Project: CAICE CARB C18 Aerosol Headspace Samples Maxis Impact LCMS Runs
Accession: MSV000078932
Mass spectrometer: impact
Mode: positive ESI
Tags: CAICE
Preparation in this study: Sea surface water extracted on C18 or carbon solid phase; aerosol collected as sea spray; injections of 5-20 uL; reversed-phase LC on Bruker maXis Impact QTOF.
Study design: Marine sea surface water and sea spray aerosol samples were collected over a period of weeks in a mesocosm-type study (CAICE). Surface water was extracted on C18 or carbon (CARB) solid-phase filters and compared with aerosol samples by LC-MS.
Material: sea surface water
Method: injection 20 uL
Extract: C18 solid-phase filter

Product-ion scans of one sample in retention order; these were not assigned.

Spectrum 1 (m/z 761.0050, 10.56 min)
(104.9931,58)
(186.9986,381)
(266.8968,54)
(269.0034,999)
(270.0075,68)
(293.9857,31)
(348.9030,76)
(349.9093,41)
(351.0061,84)
(430.9059,67)
(433.0102,109)
(434.0121,32)
(515.0145,68)
(594.9091,35)

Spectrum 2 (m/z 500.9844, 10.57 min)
(104.9926,647)
(131.0080,50)
(172.9827,95)
(174.9809,48)
(184.8896,107)
(186.9982,999)
(187.9991,153)
(189.0032,57)
(244.9491,69)
(254.9869,208)
(266.9041,53)
(269.0016,410)
(270.0033,123)
(497.7625,51)

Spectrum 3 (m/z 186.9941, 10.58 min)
(72.9072,86)
(104.9927,999)
(132.0956,86)
(143.0849,104)
(145.0968,75)
(148.1113,91)
(158.1050,104)
(159.0944,111)
(170.1042,78)
(171.1045,73)
(172.1158,91)
(173.1051,73)
(174.1181,107)
(175.1515,107)

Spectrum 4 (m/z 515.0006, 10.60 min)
(104.9927,416)
(184.8919,26)
(186.9982,999)
(188.0000,51)
(269.0022,432)
(270.0051,50)

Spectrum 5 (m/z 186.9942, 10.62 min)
(81.8977,63)
(96.8985,69)
(103.0417,69)
(104.9918,999)
(105.9922,100)
(106.8943,53)
(130.0845,60)
(146.1159,48)
(156.0860,103)
(159.0883,68)
(160.0931,59)
(170.1010,59)
(171.0977,132)
(173.1038,116)

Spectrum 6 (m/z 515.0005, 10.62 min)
(104.9921,383)
(186.9978,999)
(188.0008,46)
(269.0020,473)
(270.0042,33)

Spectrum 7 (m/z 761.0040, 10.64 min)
(104.9923,50)
(186.9976,352)
(188.0014,26)
(269.0012,999)
(270.0052,81)
(271.0055,31)
(348.9012,21)
(351.0042,80)
(433.0069,210)
(434.0119,27)
(515.0085,54)

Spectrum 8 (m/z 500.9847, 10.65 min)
(53.9753,37)
(104.9912,476)
(105.0299,35)
(162.9456,40)
(172.9813,203)
(184.8880,45)
(186.9970,999)
(188.0007,37)
(188.9953,49)
(254.9847,180)
(255.9902,32)
(269.0017,470)
(294.0261,38)
(433.7123,43)

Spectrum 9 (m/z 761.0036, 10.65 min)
(104.9922,50)
(186.9977,466)
(187.9982,20)
(269.0017,999)
(270.0031,112)
(271.0058,31)
(348.8996,37)
(351.0031,76)
(433.0081,176)
(515.0112,35)

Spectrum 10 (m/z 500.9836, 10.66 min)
(101.0069,28)
(104.9927,429)
(162.9428,31)
(170.9649,28)
(172.9818,128)
(175.0241,28)
(185.9940,31)
(186.9977,999)
(188.0007,31)
(254.9837,140)
(255.9938,38)
(266.9191,29)
(269.0007,390)
(328.9427,28)

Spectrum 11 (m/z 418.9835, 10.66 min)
(50.0376,44)
(104.9922,959)
(105.9977,89)
(106.9621,57)
(122.9586,56)
(172.9792,195)
(174.0022,55)
(186.9977,999)
(188.0008,93)
(220.9992,63)
(254.9888,183)
(268.7773,51)
(268.9974,174)
(403.2369,58)

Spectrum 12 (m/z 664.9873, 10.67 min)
(104.9923,201)
(172.9818,94)
(186.9970,923)
(188.0046,74)
(254.9854,422)
(269.0007,999)
(270.0056,131)
(270.9981,53)
(348.9008,86)
(351.0072,78)
(408.9608,49)
(433.0088,128)
(434.0005,47)
(500.9821,60)

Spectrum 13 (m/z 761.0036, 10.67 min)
(104.9903,62)
(186.9968,458)
(187.9970,22)
(269.0005,999)
(270.0038,88)
(351.0016,67)
(433.0056,167)
(434.0104,45)
(515.0100,68)

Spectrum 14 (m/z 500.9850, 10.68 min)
(51.9505,38)
(90.9704,33)
(104.9912,507)
(162.9460,33)
(172.9802,150)
(186.9963,999)
(187.9997,102)
(189.0040,36)
(254.9826,126)
(269.0000,442)
(269.9974,43)
(337.9727,46)
(362.8983,35)
(365.1710,32)

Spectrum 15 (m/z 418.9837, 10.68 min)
(104.9919,831)
(105.0338,72)
(105.9960,104)
(128.9594,54)
(172.9806,218)
(184.8903,56)
(184.9228,65)
(186.9075,82)
(186.9974,999)
(188.9969,55)
(222.9037,58)
(254.9838,138)
(269.0026,135)
(352.9965,63)

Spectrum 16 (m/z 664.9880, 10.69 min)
(104.9922,108)
(172.9792,42)
(184.8922,52)
(186.9969,670)
(188.0022,51)
(232.8481,38)
(254.9846,297)
(269.0006,999)
(270.0041,99)
(271.0093,55)
(348.9342,43)
(350.9983,77)
(418.9929,77)
(433.0125,103)

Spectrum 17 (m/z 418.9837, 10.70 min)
(48.9072,117)
(58.9579,84)
(59.9623,99)
(104.9908,999)
(106.9967,101)
(164.9240,86)
(172.9801,229)
(186.9986,661)
(202.9708,88)
(244.9659,97)
(254.9818,112)
(269.0000,164)
(289.1759,91)
(363.1860,89)

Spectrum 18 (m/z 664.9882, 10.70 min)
(104.9909,152)
(172.9922,78)
(186.9964,866)
(254.9836,166)
(262.9838,302)
(268.9987,999)
(269.9985,160)
(329.0172,89)
(344.9834,140)
(351.0020,178)
(418.9953,95)
(420.9755,254)
(433.0090,88)
(502.9799,82)

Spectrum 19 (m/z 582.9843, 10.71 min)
(104.9900,378)
(172.9721,91)
(180.9850,93)
(186.9961,999)
(254.9816,328)
(262.9815,311)
(269.0006,756)
(270.0104,122)
(283.9785,96)
(338.9742,429)
(339.9710,114)
(344.9839,311)
(356.9731,207)
(420.9734,337)

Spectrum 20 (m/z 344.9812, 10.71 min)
(75.8979,127)
(98.9743,219)
(101.9742,146)
(104.9913,999)
(138.0357,146)
(148.1534,127)
(160.9465,135)
(180.9792,409)
(218.9457,130)
(242.8324,157)
(262.9837,782)
(263.9881,246)
(278.9743,249)
(287.1739,138)

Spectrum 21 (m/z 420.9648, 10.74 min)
(104.9937,241)
(158.9445,139)
(180.9824,350)
(243.1545,137)
(256.9677,999)
(262.9857,222)
(274.9751,600)
(275.9729,177)
(289.9709,146)
(292.9882,222)
(294.9772,132)
(338.9654,673)
(356.9784,210)
(374.8933,135)

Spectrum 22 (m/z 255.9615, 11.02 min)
(111.9776,163)
(114.9456,228)
(116.9306,149)
(131.9458,201)
(132.9554,999)
(138.9577,152)
(142.9543,220)
(149.9649,195)
(150.9671,339)
(151.9091,160)
(155.9752,510)
(158.9346,266)
(173.9633,386)
(191.9648,201)
